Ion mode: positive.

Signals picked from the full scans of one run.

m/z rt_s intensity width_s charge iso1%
652.729 851 6.6e0 4 - -
144.976 852 2.4e1 5 - -
582.611 852 1.8e1 7 - -
521.503 852 1.6e1 3 - -
663.478 852 1.6e1 4 - -
560.541 852 1.4e1 3 - -
575.556 852 1.0e1 4 - -
606.602 853 2.4e1 3 - -
102.028 853 7.1e0 6 - -
111.523 853 8.3e1 15 - -
632.596 853 1.6e1 4 - -
139.989 854 6.8e1 20 - -
399.298 854 3.1e1 4 - -
646.607 854 1.8e1 9 - -
100.011 854 1.7e1 5 - -
520.494 854 2.7e1 4 - -
101.071 855 3.9e1 21 - -
114.014 855 1.6e1 4 - -
806.414 855 1.1e1 3 - -
608.604 856 3.1e1 6 - -
195.999 856 2.4e1 4 - -
143.961 857 7.9e1 3 - -
554.575 857 2.4e1 5 - -
112.518 857 5.0e1 29 - -
562.517 857 2.8e1 4 - -
620.589 857 2.6e1 6 - -
355.272 857 2.6e1 10 - -
165.984 858 2.1e1 5 - -
490.494 858 1.2e1 6 - -
140.994 858 4.9e1 4 - -
618.598 858 1.8e1 3 - -
274.901 858 1.5e1 4 - -
650.649 859 1.8e1 4 - -
611.654 859 8.1e0 5 - -
506.470 859 3.2e1 6 - -
144.983 859 3.1e1 5 - -
313.931 859 9.1e0 3 - -
143.966 860 7.5e1 5 - -
139.986 860 5.8e1 6 - -
100.010 860 2.3e1 3 - -
